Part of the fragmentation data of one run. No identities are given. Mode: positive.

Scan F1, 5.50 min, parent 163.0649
147.0957;319
119.0363;269
106.0528;220
105.0634;999
105.0047;64
104.0594;283
103.0428;177
91.0429;524

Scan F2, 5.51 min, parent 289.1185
289.1169;999
287.1472;759
272.1285;52
271.1002;334
253.0949;54
115.0493;101
113.0269;57
111.0584;34
107.0454;36
103.0619;43

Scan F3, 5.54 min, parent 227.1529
209.1206;213
191.1236;131
167.0749;159
163.1237;124
147.0501;131
140.0404;103
133.0774;177
131.0606;195
130.0605;103
129.0598;159
125.0679;443
124.0919;209
122.0779;290
121.1158;156
121.0750;106
117.0480;99
116.9666;113
116.0573;120
114.0824;999
110.0679;92
108.0337;266
107.0371;181
103.0429;152
99.0514;156
98.0400;337
96.0579;241
95.0651;184
91.0479;135

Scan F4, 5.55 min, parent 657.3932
657.3881;999
551.1504;76
533.3491;50
532.3577;177
531.5471;35
531.3391;370
527.1562;48
523.1509;33
485.1060;36
441.2152;34
399.1430;75
383.0527;37
340.1256;42
326.0458;32
321.0777;68
301.1031;40
280.0735;33
279.1297;63
274.9803;32
268.1008;38
261.1281;58
239.0504;35
115.0946;36
114.0861;106
110.0922;31
102.0858;68
98.0890;42
96.0699;56

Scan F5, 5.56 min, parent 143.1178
127.0351;152
113.0252;999
112.0876;105
112.0203;628
60.0849;119

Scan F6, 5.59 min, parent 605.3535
605.3573;999
603.3616;84
559.1844;15
558.9777;15
507.3085;17
506.3224;23
505.3381;102
487.2220;46
419.2311;15
406.2244;29
405.2328;352
402.2407;31
401.2467;164
388.2214;21
387.2244;170
347.1144;22
343.0909;15
319.2289;15
317.0870;24
305.2278;16
301.1347;16
289.1017;16
287.1186;27
279.1433;15
112.0336;19
102.0882;67
100.0333;36

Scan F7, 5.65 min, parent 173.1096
156.0412;135
126.1057;69
115.0643;89
112.0102;105
107.0701;131
104.0397;131
103.0394;138
101.0359;145
98.0926;105
96.0540;197
95.0499;999
94.9757;49
91.0458;404

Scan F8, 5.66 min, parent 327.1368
325.1345;177
311.0629;128
309.1314;169
308.2496;192
308.1207;237
307.1174;417
301.0703;192
300.1402;237
299.1339;804
298.1078;158
285.0797;143
283.1000;169
282.1132;270
281.1381;195
278.1068;150
266.0677;139
262.1210;169
136.0771;526
130.0595;169
123.0686;237
114.0828;207
114.0308;376
113.0223;124
110.0684;282
108.0367;135
107.0471;999
98.9769;154
96.0469;218

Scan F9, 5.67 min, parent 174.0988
146.1057;257
145.0749;154
131.0533;126
130.0676;188
127.8621;86
120.0512;228
118.0668;257
117.0461;154
115.0451;240
110.0882;263
105.0670;200
103.0462;440
102.0391;211
101.8620;74
96.0196;126
95.0501;999
91.0442;691
90.9845;63
88.0428;46
87.9840;74

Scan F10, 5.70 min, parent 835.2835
578.1391;272
577.1633;564
576.3186;187
576.1559;999
575.1501;772
573.1067;175
548.1774;207
477.1008;195
469.0894;146
462.0930;223
430.0919;231
429.0705;374
419.1334;142
411.0840;158
398.1027;390
356.0773;418
349.9634;162
349.0262;195
334.0385;443
333.0465;544
327.9531;166
318.0752;142
315.0276;252
311.0563;146
295.0490;150
283.1017;138
271.0046;162
121.1002;150

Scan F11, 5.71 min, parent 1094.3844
853.2910;50
852.2633;141
836.2547;104
835.2615;226
834.2612;186
616.1725;51
577.1585;97
576.1596;468
575.1599;999
574.1513;134
573.1738;57
469.1117;42
468.1113;63
467.1038;72
429.0645;65
428.0670;80
397.0915;54
356.0692;55
334.0476;42
333.0507;162
316.0404;54
315.0450;69
279.1310;40

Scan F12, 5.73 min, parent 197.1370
154.0736;156
153.0689;46
135.0852;60
125.1148;50
125.0752;49
124.1098;575
112.1204;41
110.0995;49
109.0730;55
108.0762;41
107.0510;107
103.0417;51
101.0724;100
100.0707;999
98.0532;420
97.0538;77
95.0788;53
93.0529;42

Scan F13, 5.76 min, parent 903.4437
648.2858;41
647.2906;426
628.3148;163
627.3140;746
626.3146;999
625.3067;614
609.3044;42
607.2979;41
563.2603;42
281.1493;43
280.1369;59
279.1275;105
147.0848;43

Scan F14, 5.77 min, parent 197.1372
180.0101;52
169.1316;294
152.1032;46
141.1350;178
140.1057;61
140.0396;62
137.0673;43
135.0869;72
126.0721;97
125.0868;78
124.1099;438
120.0610;42
113.0523;42
112.0261;135
110.1000;75
110.0523;77
109.0890;118
108.0701;128
107.0614;134
106.0565;88
102.0698;61
101.0778;59
100.0706;999
98.0544;546
97.0499;106
96.0656;70
94.0447;49
93.0447;53

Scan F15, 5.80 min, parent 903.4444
648.2936;41
647.2994;469
628.3265;171
627.3199;778
626.3195;999
625.3200;442
510.2547;50
280.1313;74
279.1323;117

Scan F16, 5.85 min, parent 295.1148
295.1183;229
278.1068;178
277.0915;148
276.0945;101
262.0094;50
231.1057;116
146.0554;75
142.0743;46
136.0301;54
130.0690;151
129.0660;45
128.0548;79
124.1086;45
121.0996;50
120.0817;514
117.0494;82
112.0219;63
111.0450;57
109.1014;61
108.0787;54
107.0619;70
105.0673;46
104.0579;45
103.0484;999
101.0765;59
100.0737;330
92.0509;195
91.0474;537

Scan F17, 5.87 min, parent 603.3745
603.3711;999
601.3577;8
503.3527;15
420.2487;10
419.2477;61
386.2431;12
385.2449;57
301.1364;8
267.1327;8
168.1044;10
112.0369;15
102.0873;77
101.0346;8
100.0344;121

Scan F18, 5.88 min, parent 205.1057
132.0760;86
131.0499;73
130.0636;54
121.0800;84
120.0775;999
117.0564;61
115.0516;53
114.0394;133
105.0693;71
104.0529;110
103.0500;887
102.0420;75
92.0545;45
91.0476;280

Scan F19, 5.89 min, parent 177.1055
160.0670;281
132.0378;148
130.0629;200
129.0475;222
122.1028;252
121.0617;377
120.0500;999
119.0385;370
118.0572;363
107.0548;259
104.0453;599
103.8604;81
103.0418;503
102.9509;59
102.0445;200
95.0476;274

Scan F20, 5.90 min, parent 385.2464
383.3831;181
383.1734;226
369.1698;242
368.1588;999
360.0619;140
359.2371;137
342.1487;181
341.0569;140
340.1340;340
334.1083;153
331.2485;191
327.2886;134
326.0216;162
325.1152;169
321.1427;165
305.0275;595
291.1347;137
271.1166;235
267.1243;159
259.0244;153
254.0354;162
149.0942;140
122.0700;242
120.0832;150
114.1042;134
101.0379;140
98.0908;156
94.0661;197

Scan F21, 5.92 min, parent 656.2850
656.2805;999
654.2834;57
640.2831;12
639.2764;53
638.2809;16
621.2502;26
557.2827;13
556.2495;50
539.2365;12
456.1739;16
439.1710;13
403.1129;12
378.1422;12
364.1347;12
363.1613;12
356.0934;12
355.1324;15
340.1152;14
325.1108;22
323.1277;12
322.1203;18
311.0650;20
296.0738;13
295.0895;12
294.0892;18
293.0536;15
280.0537;13
267.0923;12

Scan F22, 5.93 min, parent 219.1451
171.0836;278
148.1096;66
147.9808;251
146.0528;298
134.0688;271
131.0860;53
128.0540;192
126.0457;53
121.0627;767
118.0625;483
117.0656;397
116.0446;179
110.9912;324
109.0516;318
107.0403;304
105.0522;66
104.9375;132
104.0510;278
103.0466;999
102.9311;73
102.0274;238
100.0645;596
98.0675;463
97.0522;423
93.0113;66
92.0395;271
91.0446;185

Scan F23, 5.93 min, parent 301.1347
286.1959;45
285.1187;780
284.1029;967
283.1235;45
267.1280;99
131.0652;79
130.0629;999
125.0688;44
115.0535;130
103.0526;109
102.0873;351
100.0361;191

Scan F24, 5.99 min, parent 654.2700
654.2661;999
652.2745;41
637.2451;8
625.3143;20
537.2264;5
338.0984;7
336.0878;6
334.0903;5
321.0700;6
310.1093;6
309.0747;7
296.0729;6
295.0756;20
294.0820;6
293.0648;11
292.0723;5
291.0581;5
282.0674;5
281.0683;5
266.0635;6

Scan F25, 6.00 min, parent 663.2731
663.2647;999
661.3901;131
660.2795;46
654.2599;68
645.3706;55
640.2469;45
602.3763;55
554.8157;49
509.1153;66
468.1763;70
467.2160;46
463.1606;64
409.1526;53
405.1863;58
402.1385;81
393.1049;46
372.0923;56
366.1079;44
365.1668;70
365.0852;91
361.1826;74
340.1180;54
323.1259;99
301.1289;50
291.0880;58
283.1305;55
122.0747;68
100.0339;55

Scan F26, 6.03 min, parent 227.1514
225.0952;174
211.0235;234
195.2126;210
182.0891;170
181.0728;285
169.0733;341
154.0640;163
153.1411;230
144.0504;163
140.0529;270
133.0543;170
130.0230;202
126.0646;163
125.0651;206
122.1017;159
121.0696;626
118.9265;166
117.0557;262
115.0520;884
114.0725;281
113.0672;999
110.0525;266
109.0713;159
108.0780;194
107.0556;250
105.0456;190
104.0395;214
93.0519;230

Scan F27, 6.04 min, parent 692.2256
692.2225;999
690.2370;50
689.4301;28
656.2462;19
540.1729;23
516.1708;16
499.1532;38
495.1581;19
494.1886;30
493.1787;60
488.2154;21
467.1880;18
466.1778;30
465.1741;43
455.1313;27
453.2719;49
446.1031;16
433.1584;19
393.1433;21
377.0380;22
357.1620;15
319.2381;18
319.0287;18
297.0475;28
293.0354;14
283.1255;18
102.0812;21
100.0351;28

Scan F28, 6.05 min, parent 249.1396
146.0588;61
128.0470;79
120.0772;538
118.0625;62
115.0497;62
114.0377;145
113.0281;141
106.0558;43
105.0594;76
104.0548;80
103.0502;717
102.0499;40
98.0693;44
97.0354;87
94.0592;76
92.0500;112
91.0462;999

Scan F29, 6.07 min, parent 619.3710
619.3652;999
520.3535;24
519.3492;83
501.2552;21
420.2504;34
419.2498;143
402.2410;36
401.2384;164
319.2344;24
301.1365;23
283.1281;14
112.0397;10
103.0924;7
102.0872;117
100.0342;50

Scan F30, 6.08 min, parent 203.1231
163.0292;77
158.0788;45
155.0514;73
132.0624;135
131.0626;88
130.0656;198
129.0508;71
120.0664;245
118.0621;65
117.0516;103
115.0408;195
114.0361;112
113.0529;163
104.0500;79
103.0507;999
102.0350;51
94.0552;71
92.0462;97
91.9181;67
91.0528;281
77.0244;54

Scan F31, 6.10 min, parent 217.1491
158.0916;66
144.0797;197
143.0701;212
132.0639;104
130.0549;179
128.0727;110
126.0089;95
121.0584;528
120.0512;101
119.0975;128
119.0495;98
118.0733;81
117.0454;86
116.0361;200
113.0291;110
109.0706;110
107.0743;116
105.0665;128
104.0586;110
103.0472;501
100.0683;224
99.0317;95
98.0667;188
97.0691;999
94.9235;128
92.0432;224
91.0519;98
77.0308;134

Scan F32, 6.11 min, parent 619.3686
619.3659;999
520.3497;25
519.3475;91
501.2522;24
420.2497;31
419.2498;142
402.2397;22
401.2386;146
319.2323;30
301.1377;25
283.1266;19
112.0385;24
103.0886;14
102.0873;235
101.0216;11
100.0340;97

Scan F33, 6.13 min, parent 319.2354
304.1953;599
300.1235;999
299.1390;613
295.1557;440
288.2081;679
286.1752;479
285.1389;506
284.0942;652
283.1593;573
282.1415;426
279.0913;479
277.9844;426
276.1209;466
271.1181;479
269.0977;533
267.0708;959
257.0336;520
255.1701;613
253.9011;413
141.1241;413
140.0528;466
131.0641;506
126.0494;493
124.1085;520
122.0571;466
120.0720;706
114.9161;440
100.0772;639

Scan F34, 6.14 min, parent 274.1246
274.1249;354
255.1179;152
182.0851;41
131.0644;110
130.0636;999
115.0503;167
104.0529;46
103.0513;288
96.0428;41

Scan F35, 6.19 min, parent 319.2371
317.2069;535
317.1263;550
316.0427;527
304.0079;294
303.2114;294
302.1409;511
301.2131;418
294.1443;426
290.0730;256
287.2251;333
285.0227;333
282.1858;310
280.0114;279
273.1014;294
272.0471;287
271.1115;333
267.1033;310
256.1266;317
254.1432;287
137.0981;650
132.0746;271
130.0613;535
122.0729;604
114.0880;294
107.0363;333
102.0785;999
100.0766;774
98.9887;271

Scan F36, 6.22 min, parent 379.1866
377.1891;359
363.1184;158
361.1830;162
361.0645;162
360.1833;300
349.1796;386
338.1079;168
335.0794;191
317.1452;224
316.1087;165
315.0644;359
309.0332;175
294.1089;162
291.1196;237
283.1252;244
248.1480;267
247.1474;999
213.2149;208
152.0764;244
148.0983;303
147.0933;581
130.0628;237
122.0676;257
121.0572;950
107.0457;191
103.0537;261
102.0773;211
101.0551;663

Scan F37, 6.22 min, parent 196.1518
170.1451;113
169.1354;113
152.0452;134
150.0898;98
141.1372;147
140.0390;95
136.0916;153
125.0544;128
124.1035;431
122.0714;709
121.0766;208
120.0631;116
115.0552;122
113.0635;98
111.0009;52
110.0839;156
109.0786;339
108.0782;107
107.0594;183
106.0702;52
100.0717;437
99.0673;128
98.0546;999
97.0365;186
96.0344;86
95.0560;186
94.0722;76
91.0490;162

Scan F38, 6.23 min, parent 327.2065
325.1492;837
319.2633;412
311.1315;999
310.0759;637
307.1554;462
301.0441;637
286.1328;400
285.2780;437
281.1469;475
280.1576;487
278.1042;537
271.0738;599
261.9628;587
239.0498;475
214.0896;400
184.1101;487
139.0867;412
128.0285;475
123.1069;575
120.0301;437
118.0521;599
110.0805;537
108.0718;662
107.0715;450
103.0124;562
100.0745;824
98.0523;575
96.0679;500

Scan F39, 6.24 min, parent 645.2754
645.2732;999
643.3034;236
642.2571;60
627.3813;61
532.1116;41
487.1126;50
446.2544;48
417.1340;43
409.1499;66
408.1023;41
405.1229;44
401.2189;67
375.9932;39
372.0809;62
358.0617;69
356.1067;70
350.1453;46
346.1177;76
345.0864;40
338.1611;41
329.0386;48
321.1499;44
316.0711;43
314.1107;67
312.0974;38
311.1967;40
283.1378;61
212.9772;38

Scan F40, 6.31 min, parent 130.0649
112.4610;62
112.0136;312
74.7467;999

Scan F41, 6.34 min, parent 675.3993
673.2809;999
672.2769;694
526.1379;48
524.1659;83
523.1567;43
457.2697;151
452.1110;40
451.0799;62
450.0849;122
449.0965;40
443.1478;50
430.1335;41
429.2724;54
419.2389;98
341.2186;43
339.0495;92
322.0899;53
316.0315;58
112.1087;129
102.0925;67
100.0358;42
98.0898;68

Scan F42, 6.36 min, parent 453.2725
228.1429;79
227.1486;257
199.1485;49
181.1364;61
170.0713;55
153.1377;386
143.0795;94
137.1119;64
136.1101;494
126.1243;105
126.0499;53
125.0729;116
124.1081;452
115.0871;89
114.0815;999
111.0881;153
96.0395;61
94.0573;50
86.0548;70

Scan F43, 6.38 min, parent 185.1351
153.0938;51
150.0363;62
143.0399;51
140.0964;134
125.0278;99
119.0805;41
116.0609;58
115.0459;131
114.0806;54
112.1087;999
111.0079;53
109.0370;68
106.0534;73
104.0349;50
103.0537;154
99.0043;46
98.0475;62
97.9981;54
96.0772;42
95.0546;54
93.0526;42

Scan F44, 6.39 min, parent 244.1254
131.0673;102
130.0618;999
115.0507;56
104.0543;74
103.0494;421
102.0443;49

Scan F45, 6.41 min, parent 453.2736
228.1498;88
227.1538;532
199.1508;73
181.1367;175
170.0692;83
154.1349;82
153.1384;616
143.0812;104
137.1122;45
136.1100;604
128.1043;53
126.1243;125
126.0516;68
125.0685;108
124.1085;464
115.0871;76
114.0809;999
111.0886;130
96.0389;59
86.0560;81

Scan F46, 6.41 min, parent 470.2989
227.1367;120
153.1397;69
136.1118;52
131.0632;94
130.0628;999
124.1068;87
114.0827;210

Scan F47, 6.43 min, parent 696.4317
455.2733;51
454.2731;372
453.2704;999
228.1554;40
227.1529;278
181.1369;137
153.1387;114

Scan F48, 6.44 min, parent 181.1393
176.0731;86
155.0509;72
138.0547;72
127.1129;72
125.0407;90
122.0502;168
121.0583;999
120.0476;95
118.0673;82
116.0474;90
114.0463;90
111.0812;86
109.0656;69
107.0557;57
105.0694;84
105.0261;67
104.0495;158
103.0508;210
102.0418;147
101.0401;80
99.0485;57
97.0707;69
94.0560;67
91.0447;294

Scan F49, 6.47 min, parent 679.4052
677.3624;710
640.1848;91
577.3381;120
576.3531;82
507.1843;165
501.2723;93
457.1255;74
456.1384;125
455.2824;157
455.0834;76
454.2751;221
453.2726;999
452.1950;82
452.0511;86
450.1254;83
390.1470;85
382.0980;80
378.0722;80
377.2354;161
333.0962;91
319.1094;77
313.0279;122
290.0981;85
283.1093;125
227.1374;83
153.1406;102
114.0867;153
102.1052;76

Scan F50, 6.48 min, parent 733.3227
549.2134;50
548.2126;126
525.1944;98
524.1911;280
508.1887;192
507.1867;727
506.1806;999
505.1796;50
504.1747;48
489.1873;42
463.1346;82
365.1007;50
341.0702;46
322.0844;96
299.0685;137
281.0618;49

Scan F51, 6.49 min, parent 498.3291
496.2236;220
484.2986;279
482.1056;176
481.1927;158
425.1363;158
415.1534;206
408.1554;154
402.2460;279
401.2309;933
366.1551;195
351.2008;195
330.1693;206
322.1210;180
301.1407;283
283.1266;298
275.1349;367
274.1198;867
273.1031;507
272.0766;250
271.1119;999
153.1620;187
139.0850;191
136.0578;301
130.0669;213
114.0456;224
112.0690;327
111.0726;169
102.0884;184

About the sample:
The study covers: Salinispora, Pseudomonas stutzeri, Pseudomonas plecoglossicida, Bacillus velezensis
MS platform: micrOTOF-Q II
Study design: Marine bacterial isolates were grown in A1 liquid medium and extracted with ethyl acetate for molecular networking. The runs cover different isolates plus a medium control.
Preparation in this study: Cultivation in A1 liquid medium, ethyl acetate extraction, LC-MS on micrOTOF-Q II.
Extract: ethyl acetate
Medium: A1 liquid medium
Material: culture extract
Data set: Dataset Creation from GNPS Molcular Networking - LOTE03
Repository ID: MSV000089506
